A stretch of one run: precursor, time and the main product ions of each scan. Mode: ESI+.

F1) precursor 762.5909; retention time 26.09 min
[79.0950, 2 / 81.0090, 2 / 91.0480, 2 / 93.0580, 2 / 95.0780, 2 / 105.0870, 2 / 107.0820, 2 / 117.0460, 1 / 119.0691, 1 / 121.1411, 1 / 125.0081, 2 / 131.1170, 1 / 147.0771, 1 / 184.0810, 100 / 185.0611, 34 / 186.0680, 21 / 187.0710, 5 / 280.2061, 2 / 293.3100, 2 / 378.3160, 9 / 384.9921, 2 / 385.4100, 27 / 579.7000, 1]

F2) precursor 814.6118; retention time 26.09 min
[71.0590, 1 / 80.9490, 2 / 86.1080, 16 / 87.0230, 1 / 95.0990, 3 / 97.0180, 1 / 107.1000, 1 / 109.0970, 2 / 124.9770, 2 / 137.0691, 1 / 146.9140, 14 / 184.1080, 100 / 184.9440, 34 / 185.9980, 30 / 187.0631, 7 / 279.0240, 2 / 609.7110, 1 / 631.5291, 26 / 673.4691, 2 / 755.2191, 3 / 755.5690, 45 / 756.0850, 2 / 779.4171, 2]

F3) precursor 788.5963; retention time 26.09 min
[81.0920, 1 / 97.1260, 1 / 124.9930, 2 / 146.9651, 4 / 184.1181, 100 / 185.0500, 26 / 186.1201, 17 / 187.0370, 3 / 267.3321, 2 / 279.2401, 1 / 310.2730, 2 / 520.4911, 1 / 605.3130, 4 / 605.6530, 3 / 714.5830, 2 / 729.5261, 12]

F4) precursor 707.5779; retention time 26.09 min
[71.0000, 4 / 86.0900, 3 / 125.0830, 1 / 146.9550, 10 / 184.0311, 100 / 185.0181, 19 / 186.0050, 3 / 266.2780, 2 / 267.3190, 2 / 284.2591, 1 / 561.5690, 11 / 583.5760, 7 / 584.0190, 1]

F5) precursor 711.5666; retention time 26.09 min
[67.0811, 2 / 81.0940, 3 / 82.9780, 1 / 86.0430, 2 / 95.0390, 3 / 96.0610, 2 / 102.0981, 1 / 109.0970, 2 / 123.1451, 3 / 165.0160, 1 / 184.0891, 12 / 226.2720, 2 / 272.2880, 3 / 273.1581, 2 / 274.3381, 1 / 316.2151, 2 / 408.0731, 1 / 424.7390, 3 / 508.9331, 3 / 530.4310, 2 / 570.5930, 12 / 571.5991, 15 / 572.1561, 3 / 572.5651, 100 / 573.4140, 1 / 576.7661, 2 / 589.9550, 2 / 615.2350, 3]

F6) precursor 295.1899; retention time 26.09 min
[56.9691, 12 / 58.9410, 2 / 70.9810, 1 / 72.9670, 21 / 74.9311, 1 / 83.0720, 2 / 85.0380, 1 / 91.0480, 23 / 97.1230, 1 / 107.0970, 1 / 108.9370, 1 / 121.1170, 1 / 123.0840, 2 / 133.0541, 1 / 149.0600, 2 / 151.0250, 1 / 161.0830, 2 / 165.0840, 2 / 179.1750, 2 / 193.1101, 1 / 221.1350, 5 / 222.1710, 3 / 225.0461, 100 / 226.9301, 17 / 229.0470, 3 / 238.9431, 1 / 249.0830, 3 / 277.1200, 2]

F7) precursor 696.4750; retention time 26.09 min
[112.8861, 1 / 159.9990, 2 / 184.0670, 3 / 195.0920, 1 / 264.2950, 10 / 270.3330, 3 / 278.2940, 1 / 339.1980, 2 / 369.2420, 1 / 393.8391, 1 / 399.3300, 1 / 401.9821, 2 / 452.4650, 1 / 455.3130, 5 / 499.0510, 2 / 511.2600, 72 / 532.2900, 1 / 566.9041, 6 / 567.3480, 100 / 607.5880, 2 / 614.4171, 3 / 622.6710, 3 / 623.4070, 95 / 624.3460, 3 / 624.6800, 1 / 625.3850, 2 / 678.6520, 2 / 679.3680, 3]

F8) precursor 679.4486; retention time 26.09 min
[95.0700, 1 / 170.1730, 2 / 184.0511, 9 / 355.4120, 1 / 399.1280, 1 / 400.1770, 2 / 455.2660, 12 / 456.0930, 8 / 456.4140, 6 / 495.1880, 2 / 511.2770, 41 / 512.2521, 100 / 512.7441, 12 / 548.4690, 1 / 551.4850, 2 / 556.6770, 2 / 565.4780, 1 / 567.2740, 22 / 567.7250, 3 / 568.3121, 93 / 568.9090, 5 / 607.4051, 3 / 623.4431, 2 / 624.4540, 45 / 625.5710, 1 / 662.4900, 2 / 663.5301, 3 / 664.3580, 1]

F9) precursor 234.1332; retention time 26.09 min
[54.9470, 21 / 56.9400, 13 / 58.0220, 4 / 71.0140, 11 / 80.9921, 3 / 83.0200, 22 / 89.1130, 17 / 96.8930, 3 / 99.0731, 9 / 101.1181, 17 / 108.0810, 3 / 111.1490, 69 / 121.1180, 3 / 121.9101, 3 / 127.0851, 3 / 128.9790, 14 / 147.1830, 6 / 149.9780, 3 / 154.9740, 88 / 163.9420, 3 / 172.9951, 100 / 173.9890, 6 / 178.1880, 4 / 190.0120, 2 / 199.0960, 18 / 206.1170, 4 / 217.1301, 80 / 218.7710, 3]

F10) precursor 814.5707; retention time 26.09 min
[70.9440, 1 / 80.9831, 1 / 86.0240, 8 / 93.1170, 1 / 97.0370, 1 / 124.9630, 1 / 147.0260, 8 / 184.0771, 100 / 184.9960, 7 / 185.9870, 4 / 187.1251, 1 / 279.3270, 2 / 610.7211, 2 / 631.4561, 2 / 632.5131, 16 / 632.9631, 2 / 648.3100, 1 / 755.6110, 5 / 756.5760, 34 / 780.5681, 2]

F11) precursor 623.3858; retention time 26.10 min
[81.0470, 1 / 93.0961, 1 / 109.0530, 1 / 399.0670, 6 / 455.2520, 28 / 511.3610, 100 / 566.9531, 3 / 567.3541, 48]

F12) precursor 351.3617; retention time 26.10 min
[55.0560, 8 / 56.9780, 23 / 67.0110, 6 / 69.0480, 9 / 71.0021, 100 / 81.0900, 17 / 83.0551, 15 / 83.9800, 3 / 85.0291, 10 / 94.9901, 24 / 97.0030, 14 / 101.1271, 26 / 102.0400, 4 / 109.0450, 23 / 123.1160, 10 / 125.1311, 4 / 143.0671, 4 / 151.0740, 5 / 168.9710, 3 / 171.0121, 4 / 175.1811, 4 / 184.1520, 6 / 193.0160, 3 / 202.1160, 6 / 291.0160, 4 / 295.0900, 4 / 315.1601, 4 / 333.2491, 12]

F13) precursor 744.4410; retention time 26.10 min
[86.0210, 5 / 126.8791, 4 / 464.3960, 7 / 482.4310, 100 / 502.4020, 12 / 561.5530, 28 / 603.6130, 14]

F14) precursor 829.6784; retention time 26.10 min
[86.0580, 7 / 125.0300, 2 / 146.9540, 2 / 184.1171, 100 / 185.0531, 25 / 186.0600, 10 / 625.5660, 1 / 647.5731, 13 / 771.5170, 5]

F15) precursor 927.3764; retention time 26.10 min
[97.0520, 10 / 99.0450, 5 / 104.0451, 4 / 115.0510, 5 / 117.0670, 16 / 123.0851, 3 / 137.1001, 100 / 184.1221, 9 / 185.1010, 3 / 268.1880, 2 / 280.9521, 3 / 299.9560, 2 / 357.1601, 3 / 361.0381, 4 / 430.8150, 3 / 477.4100, 2 / 485.0951, 2 / 506.2480, 4 / 526.1820, 2 / 528.4341, 3 / 538.2650, 3 / 595.5861, 4 / 596.7980, 3 / 597.2980, 4 / 676.4100, 4 / 692.4940, 2 / 736.1310, 3 / 791.4561, 3]

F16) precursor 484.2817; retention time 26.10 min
[101.0590, 4 / 102.0551, 17 / 121.1060, 7 / 123.0961, 4 / 183.8420, 4 / 184.1700, 15 / 191.1320, 7 / 202.1340, 27 / 254.9930, 8 / 269.0600, 9 / 284.7780, 8 / 285.2520, 11 / 288.3360, 6 / 324.1220, 4 / 326.1331, 8 / 336.9531, 19 / 353.1480, 6 / 373.2070, 21 / 385.2840, 10 / 419.2750, 6 / 421.1701, 7 / 428.8181, 5 / 429.2300, 100 / 429.6680, 14 / 432.2671, 4 / 456.2420, 6 / 467.2841, 4 / 468.3040, 4]

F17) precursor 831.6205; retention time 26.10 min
[71.1000, 1 / 86.1010, 9 / 87.0640, 2 / 125.0520, 2 / 147.0470, 6 / 184.0791, 100 / 185.0311, 30 / 186.1001, 19 / 187.1460, 2 / 626.6580, 2 / 647.5690, 2 / 648.5211, 24 / 649.0720, 1 / 772.4800, 10 / 773.0560, 1 / 831.6290, 14]

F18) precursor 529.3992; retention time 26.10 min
[60.0350, 1 / 103.0880, 1 / 104.1391, 69 / 184.0461, 100 / 258.1240, 2 / 346.3141, 2 / 473.1370, 2 / 473.4680, 2 / 511.4610, 18]

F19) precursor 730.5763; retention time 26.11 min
[86.0161, 4 / 124.9851, 1 / 183.8280, 8 / 184.1360, 100 / 185.0500, 7 / 229.0140, 1 / 279.0790, 1 / 297.0140, 1 / 303.1170, 4 / 304.3090, 1 / 427.2281, 24 / 428.2820, 36 / 488.3540, 1 / 589.5630, 3]

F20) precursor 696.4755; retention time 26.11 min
[94.9961, 3 / 112.0861, 5 / 121.0090, 4 / 146.9070, 12 / 184.1260, 4 / 202.8740, 3 / 210.9020, 4 / 239.1700, 4 / 264.2371, 5 / 270.1821, 3 / 313.2000, 5 / 383.3021, 6 / 455.2020, 5 / 456.0100, 4 / 456.3890, 7 / 511.1741, 26 / 512.3610, 41 / 514.4430, 23 / 516.4651, 3 / 556.3710, 3 / 567.1501, 7 / 567.5220, 16 / 568.3540, 100 / 573.5060, 11 / 623.3571, 9 / 624.3570, 57 / 638.4401, 15 / 641.2471, 4]

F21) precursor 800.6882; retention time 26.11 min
[86.1131, 7 / 104.1280, 2 / 124.9910, 2 / 184.0981, 100 / 184.9720, 18 / 186.0331, 8 / 186.9850, 1 / 677.6960, 1]

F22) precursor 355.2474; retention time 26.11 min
[56.9681, 22 / 68.9460, 4 / 70.9980, 5 / 72.9901, 65 / 81.0451, 3 / 83.0971, 4 / 85.0200, 5 / 91.0790, 61 / 95.0230, 5 / 109.0340, 6 / 122.9801, 5 / 133.0841, 3 / 147.1390, 4 / 148.9651, 3 / 151.1350, 5 / 165.0750, 5 / 179.0310, 4 / 189.1130, 3 / 193.1431, 3 / 221.1891, 4 / 249.1830, 14 / 267.2161, 12 / 268.8390, 11 / 269.1671, 9 / 277.1241, 6 / 284.9380, 100 / 295.2770, 4 / 303.0950, 3]

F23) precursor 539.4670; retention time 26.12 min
[56.9800, 21 / 68.9280, 27 / 80.9540, 25 / 95.0971, 38 / 104.1391, 34 / 121.1371, 27 / 148.9910, 27 / 150.0460, 26 / 171.1311, 22 / 189.0590, 21 / 223.0690, 20 / 229.1170, 31 / 257.3240, 34 / 265.2050, 22 / 283.3000, 47 / 284.9880, 23 / 299.1860, 27 / 300.1030, 30 / 301.1780, 36 / 301.9690, 56 / 311.1470, 79 / 313.2331, 68 / 418.1230, 60 / 483.3840, 63 / 497.8111, 20 / 503.5901, 25 / 504.4970, 23 / 521.3311, 100]

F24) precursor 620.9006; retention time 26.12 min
[89.0461, 30 / 133.0851, 40 / 239.1800, 86 / 357.0610, 9 / 384.7920, 18 / 388.8330, 10 / 399.7811, 11 / 400.8820, 12 / 412.7470, 77 / 427.4590, 27 / 427.9230, 32 / 430.7040, 8 / 431.1561, 9 / 441.7940, 18 / 454.7761, 70 / 468.8230, 13 / 469.7100, 34 / 470.1761, 12 / 472.7290, 9 / 473.0760, 11 / 484.0650, 8 / 485.0830, 14 / 496.8790, 75 / 511.8101, 63 / 514.8070, 12 / 526.1920, 8 / 538.9690, 100 / 565.3311, 9]

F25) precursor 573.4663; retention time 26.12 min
[68.9650, 5 / 81.0061, 11 / 95.1210, 16 / 102.0071, 5 / 109.1400, 6 / 121.0120, 11 / 123.0820, 15 / 137.0300, 11 / 147.1340, 4 / 159.0600, 7 / 184.0710, 15 / 185.0630, 7 / 189.1591, 6 / 202.0641, 11 / 207.2280, 8 / 217.2050, 6 / 284.1901, 5 / 285.2210, 6 / 325.8330, 5 / 334.6691, 12 / 339.2320, 7 / 405.3051, 5 / 409.2431, 5 / 485.2461, 9 / 506.6550, 5 / 517.3201, 8 / 555.5200, 14 / 573.4641, 100]

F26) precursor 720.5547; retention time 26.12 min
[86.0980, 3 / 95.0470, 1 / 122.9960, 1 / 124.9950, 2 / 146.9660, 32 / 184.1290, 100 / 185.0750, 24 / 186.0260, 5 / 186.8660, 1 / 239.0921, 1 / 308.3470, 2 / 439.3111, 1 / 465.5480, 1 / 575.5671, 18 / 578.5010, 1 / 597.4540, 40 / 597.9091, 3 / 615.5790, 1 / 685.9070, 1]

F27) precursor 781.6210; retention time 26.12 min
[86.0900, 9 / 125.0201, 2 / 147.0390, 13 / 184.0201, 100 / 185.0260, 13 / 575.5820, 2 / 576.5071, 8 / 597.5140, 4 / 598.5800, 27 / 722.5280, 12 / 781.6110, 12]

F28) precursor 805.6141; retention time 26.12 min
[86.0810, 9 / 124.9640, 2 / 146.9570, 8 / 184.0901, 100 / 184.9680, 16 / 313.3030, 1 / 314.2910, 1 / 600.5291, 3 / 621.5710, 6 / 622.5580, 36 / 623.2150, 1 / 746.5870, 15 / 805.6220, 15]

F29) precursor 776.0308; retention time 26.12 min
[81.0051, 13 / 86.0610, 23 / 95.0290, 16 / 146.8900, 58 / 184.0101, 52 / 356.7760, 36 / 384.8271, 15 / 387.3880, 100 / 390.4520, 19 / 426.9850, 10 / 468.8130, 35 / 469.2650, 9 / 472.7920, 10 / 483.8571, 14 / 510.8871, 51 / 514.8411, 19 / 515.8340, 12 / 542.9410, 25 / 570.5650, 32 / 571.6300, 11 / 578.9460, 30 / 591.8361, 20 / 592.5601, 64 / 593.4960, 33 / 605.9771, 16 / 715.9570, 34 / 716.6030, 47 / 717.4050, 19]

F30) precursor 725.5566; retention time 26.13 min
[66.9471, 12 / 79.1100, 8 / 81.0731, 13 / 91.0130, 10 / 95.1210, 15 / 97.0841, 9 / 105.1340, 9 / 107.0831, 9 / 109.1421, 8 / 117.1220, 8 / 119.0490, 15 / 121.0851, 11 / 129.0480, 10 / 133.1451, 11 / 147.0710, 9 / 203.2101, 16 / 204.2151, 10 / 266.2931, 15 / 267.2851, 13 / 269.2600, 9 / 279.2310, 8 / 361.3140, 83 / 362.2711, 100 / 364.2810, 47 / 365.2730, 38 / 542.5620, 34 / 584.5320, 8 / 666.5491, 23]

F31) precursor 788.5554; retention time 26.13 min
[86.1031, 6 / 87.1111, 1 / 125.0760, 2 / 147.0050, 2 / 184.0811, 100 / 185.0870, 26 / 186.0701, 13 / 310.2130, 1 / 605.5571, 3 / 729.5040, 7]

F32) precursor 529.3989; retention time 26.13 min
[56.9970, 2 / 60.0260, 1 / 70.9590, 2 / 85.0510, 2 / 86.0890, 4 / 87.0211, 1 / 103.0940, 2 / 105.1000, 12 / 109.1461, 2 / 127.0341, 2 / 166.0631, 1 / 183.2381, 1 / 184.0381, 100 / 185.0401, 26 / 243.1280, 1 / 256.8371, 2 / 257.2101, 2 / 258.0560, 4 / 285.1801, 7 / 313.1760, 6 / 341.3880, 2 / 369.3510, 17 / 418.2840, 3 / 453.3140, 2 / 474.3840, 3 / 495.4800, 9 / 512.4050, 24 / 513.3231, 3]

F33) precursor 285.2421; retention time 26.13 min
[42.9280, 16 / 56.9470, 100 / 67.0480, 15 / 68.9930, 31 / 70.9710, 60 / 81.0160, 19 / 83.0591, 25 / 85.0950, 29 / 88.0250, 22 / 89.1030, 23 / 95.0711, 31 / 97.1100, 20 / 99.0751, 39 / 103.1130, 14 / 109.1190, 16 / 121.1621, 14 / 123.0391, 17 / 124.9580, 14 / 142.1611, 33 / 143.1200, 46 / 144.1541, 34 / 153.0310, 44 / 159.8640, 14 / 171.0520, 47 / 187.1560, 14 / 237.1100, 22 / 267.1190, 16 / 269.0261, 46]

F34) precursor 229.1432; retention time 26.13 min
[54.9590, 13 / 57.0560, 7 / 67.0671, 3 / 68.9840, 30 / 71.0301, 4 / 81.0050, 5 / 83.1110, 10 / 85.0791, 3 / 88.0120, 10 / 89.0080, 3 / 93.0590, 3 / 95.0451, 6 / 97.1050, 4 / 100.0031, 100 / 100.9690, 6 / 104.9010, 5 / 108.0930, 14 / 109.1200, 7 / 114.1330, 15 / 115.1030, 10 / 121.0571, 3 / 123.1231, 4 / 142.1320, 3 / 146.9850, 4 / 150.9601, 7 / 173.0021, 5 / 183.0510, 4 / 211.1970, 3]

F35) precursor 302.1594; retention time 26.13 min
[54.9590, 11 / 56.9460, 3 / 58.0861, 3 / 68.9640, 3 / 70.9661, 3 / 81.1160, 7 / 84.9690, 4 / 93.0630, 2 / 95.0551, 3 / 99.0350, 100 / 102.1420, 11 / 104.9901, 6 / 107.0170, 6 / 113.0411, 5 / 116.8460, 3 / 120.9261, 2 / 123.0330, 5 / 127.0600, 2 / 133.0750, 2 / 137.1300, 2 / 140.9341, 7 / 162.9641, 10 / 202.1990, 5 / 213.0611, 12 / 248.9420, 3 / 256.0440, 2 / 260.0131, 2 / 284.1230, 4]

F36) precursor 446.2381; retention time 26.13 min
[56.9371, 7 / 73.0161, 32 / 73.8910, 6 / 91.0411, 23 / 91.9331, 6 / 95.0400, 4 / 99.0210, 87 / 119.0400, 7 / 123.1571, 6 / 139.0600, 4 / 149.1350, 15 / 150.0370, 8 / 166.9620, 20 / 167.9880, 10 / 185.1210, 10 / 186.1060, 8 / 187.0930, 4 / 203.1511, 44 / 204.1131, 35 / 205.1170, 15 / 225.1160, 6 / 226.0840, 4 / 292.2780, 9 / 325.9641, 13 / 341.9670, 20 / 343.9380, 6 / 358.9980, 42 / 360.0131, 100]

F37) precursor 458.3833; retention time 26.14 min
[56.9740, 7 / 71.0840, 15 / 81.1021, 10 / 88.1061, 13 / 94.9831, 6 / 109.1000, 17 / 119.0201, 5 / 127.1200, 100 / 133.1661, 8 / 139.1420, 11 / 142.9811, 5 / 147.1010, 6 / 148.9411, 6 / 152.8180, 8 / 153.1750, 16 / 171.1001, 8 / 181.0291, 40 / 185.1020, 8 / 199.0730, 20 / 203.1821, 47 / 217.0730, 7 / 247.0341, 5 / 308.3100, 59 / 308.7621, 6 / 315.2251, 8 / 402.2230, 17 / 440.2490, 9 / 441.2670, 6]

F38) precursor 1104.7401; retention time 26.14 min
[114.1370, 26 / 183.9980, 30 / 236.1850, 48 / 252.2610, 60 / 266.9970, 28 / 270.0040, 41 / 280.3220, 70 / 282.2790, 24 / 319.2310, 62 / 392.7440, 28 / 435.4050, 24 / 479.3350, 44 / 523.1710, 29 / 549.2770, 39 / 583.4690, 41 / 584.4840, 25 / 600.4230, 100 / 600.8730, 78 / 619.4090, 51 / 647.3950, 32 / 735.4140, 45 / 745.7690, 30 / 762.5280, 61 / 771.1380, 48 / 781.6640, 37 / 848.1690, 27 / 904.7490, 65 / 935.0110, 26]

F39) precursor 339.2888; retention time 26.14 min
[55.0840, 39 / 56.9741, 98 / 66.9501, 24 / 69.0100, 94 / 71.0930, 48 / 81.0190, 50 / 83.0880, 100 / 84.1150, 17 / 85.0560, 24 / 93.1040, 18 / 95.1110, 47 / 97.0711, 99 / 98.0190, 30 / 100.0000, 16 / 107.0561, 19 / 109.1120, 42 / 111.0981, 58 / 121.1070, 34 / 123.1000, 23 / 125.0420, 22 / 135.0460, 27 / 136.0730, 16 / 139.1400, 16 / 149.0420, 30 / 265.0960, 15 / 283.1960, 75 / 304.3190, 32 / 322.2661, 30]

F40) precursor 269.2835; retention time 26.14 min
[54.9561, 34 / 56.9610, 11 / 67.0050, 2 / 69.0001, 7 / 71.0390, 4 / 81.0431, 4 / 83.0121, 5 / 85.0800, 3 / 95.0570, 3 / 96.9920, 5 / 99.0421, 100 / 109.1480, 4 / 111.1420, 3 / 121.0571, 2 / 122.9930, 2 / 124.9850, 3 / 137.1610, 2 / 139.0450, 2 / 141.9820, 1 / 156.8870, 1 / 194.9970, 2 / 199.2171, 2 / 209.1760, 1 / 212.8970, 1 / 213.2460, 3 / 225.1131, 1 / 227.2681, 2 / 233.1240, 1]

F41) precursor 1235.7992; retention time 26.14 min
[95.0291, 3 / 97.1070, 2 / 167.0640, 3 / 184.1330, 2 / 250.0720, 3 / 262.3300, 100 / 263.3070, 2 / 274.0170, 4 / 280.2510, 11 / 493.1001, 2 / 503.3951, 3 / 531.3080, 2 / 552.2971, 2 / 572.4630, 3 / 584.4200, 6 / 584.7540, 4 / 585.1200, 2 / 592.9360, 2 / 602.6960, 33 / 607.0461, 3 / 673.8530, 3 / 750.1330, 2 / 751.2841, 3 / 761.8860, 2 / 764.3910, 5 / 808.3591, 2 / 812.0460, 2 / 1110.0930, 2]

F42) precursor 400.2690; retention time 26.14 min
[55.0420, 15 / 56.9840, 79 / 71.0850, 27 / 73.9711, 14 / 81.0790, 18 / 82.9351, 21 / 85.1110, 19 / 88.0810, 60 / 95.0920, 16 / 101.0721, 26 / 111.0980, 41 / 120.9250, 16 / 129.0800, 20 / 147.0970, 28 / 149.1650, 17 / 165.1711, 27 / 199.1490, 54 / 200.0690, 19 / 221.1190, 26 / 249.1410, 100 / 267.2451, 56 / 276.9710, 43 / 277.2820, 18 / 295.1730, 34 / 299.2010, 19 / 337.2061, 17 / 341.0060, 13 / 344.1270, 30]

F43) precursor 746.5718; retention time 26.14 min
[86.0970, 4 / 124.9920, 2 / 184.0540, 100 / 185.0300, 18 / 186.0600, 7 / 286.2570, 14]

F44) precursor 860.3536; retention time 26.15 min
[86.0130, 3 / 87.0151, 100 / 124.9461, 1 / 146.9470, 2 / 184.0051, 43 / 267.9911, 2 / 284.0070, 3 / 502.3950, 1 / 547.0911, 14 / 577.4551, 2 / 677.5751, 4 / 801.5230, 1]

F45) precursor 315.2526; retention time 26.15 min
[54.9281, 31 / 55.9321, 8 / 56.9680, 35 / 68.9980, 12 / 71.0070, 28 / 73.0071, 5 / 81.0331, 33 / 82.0770, 8 / 91.0441, 39 / 92.0030, 17 / 93.0530, 15 / 95.1091, 12 / 97.0590, 20 / 111.0810, 11 / 121.1110, 51 / 139.0690, 100 / 149.0850, 46 / 149.9920, 13 / 151.0830, 7 / 157.1120, 5 / 159.1360, 10 / 167.0340, 7 / 173.1491, 5 / 185.0320, 29 / 187.0400, 6 / 203.0410, 72 / 225.0930, 16 / 226.0960, 33]

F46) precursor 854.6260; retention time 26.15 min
[81.0630, 1 / 86.0971, 12 / 91.0180, 1 / 95.0970, 1 / 146.9371, 12 / 184.0390, 60 / 185.1050, 13 / 186.0960, 2 / 305.9340, 4 / 314.2910, 12 / 469.3050, 1 / 511.4490, 2 / 513.2860, 3 / 651.5610, 10 / 673.5360, 100 / 797.5660, 30]

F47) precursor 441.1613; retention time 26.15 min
[66.9980, 4 / 69.0140, 4 / 83.0341, 7 / 84.9960, 4 / 95.0590, 6 / 97.1330, 7 / 99.0571, 100 / 102.0991, 4 / 109.0910, 11 / 111.1350, 5 / 123.1230, 5 / 127.1040, 5 / 135.1200, 6 / 149.0840, 4 / 152.8821, 5 / 158.9861, 14 / 181.0531, 12 / 184.0160, 5 / 189.2081, 4 / 203.0891, 7 / 265.2761, 10 / 269.2350, 4 / 315.1241, 6 / 341.3300, 11 / 352.1230, 38 / 356.7170, 10 / 381.1680, 17 / 385.2420, 8]

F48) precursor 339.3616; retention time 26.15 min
[54.9770, 38 / 56.9580, 100 / 57.9860, 16 / 66.9770, 15 / 69.0101, 93 / 71.1011, 50 / 81.0090, 49 / 83.0741, 98 / 84.0730, 14 / 85.0691, 34 / 86.0901, 17 / 93.0331, 13 / 95.0380, 59 / 96.9970, 89 / 98.0041, 17 / 100.0930, 15 / 107.0081, 16 / 109.0880, 36 / 111.1000, 46 / 112.0910, 19 / 114.0990, 17 / 121.1021, 30 / 125.0010, 15 / 135.1111, 24 / 149.0390, 24 / 283.0610, 36 / 304.2680, 34 / 322.4001, 40]

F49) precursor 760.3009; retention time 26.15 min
[86.9000, 20 / 87.9600, 9 / 104.9030, 4 / 106.1100, 2 / 126.0240, 6 / 183.9480, 100 / 186.1250, 2 / 300.3140, 8 / 478.3960, 2 / 496.4141, 4 / 504.3411, 2 / 522.4020, 1 / 577.6300, 2]

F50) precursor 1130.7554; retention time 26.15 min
[138.0790, 5 / 167.1440, 3 / 184.1791, 20 / 187.0700, 2 / 217.2370, 3 / 262.2071, 100 / 279.9040, 3 / 280.2840, 5 / 316.9021, 5 / 321.1680, 2 / 345.2380, 3 / 452.1320, 3 / 505.0880, 3 / 599.4550, 4 / 608.6251, 18 / 623.3760, 3 / 626.4730, 11 / 626.8400, 11 / 637.1140, 5 / 655.8950, 2 / 673.4500, 3 / 756.9700, 5 / 776.2810, 3 / 911.7880, 3 / 950.6990, 4 / 951.0380, 2 / 1061.7330, 2 / 1063.5970, 5]

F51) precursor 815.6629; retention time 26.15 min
[70.9560, 3 / 83.1120, 4 / 86.0510, 24 / 87.0210, 3 / 97.0640, 6 / 98.8920, 1 / 111.1320, 2 / 125.0150, 4 / 146.9250, 14 / 147.8380, 1 / 184.0820, 100 / 185.1040, 20 / 185.9731, 6 / 269.2281, 1 / 427.3231, 1 / 504.3490, 1 / 611.6000, 3 / 612.5131, 12 / 612.9930, 1 / 633.5670, 6 / 634.0181, 2 / 634.5571, 47 / 635.1620, 2 / 757.6750, 7 / 758.5460, 66 / 759.4420, 2]

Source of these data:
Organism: Homo sapiens
Instrument: Orbitrap Eclipse
Study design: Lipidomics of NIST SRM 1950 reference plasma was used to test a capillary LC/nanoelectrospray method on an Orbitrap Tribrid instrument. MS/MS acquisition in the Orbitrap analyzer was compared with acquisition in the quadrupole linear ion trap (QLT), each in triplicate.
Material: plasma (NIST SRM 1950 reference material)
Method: MS/MS in quadrupole linear ion trap
Dataset: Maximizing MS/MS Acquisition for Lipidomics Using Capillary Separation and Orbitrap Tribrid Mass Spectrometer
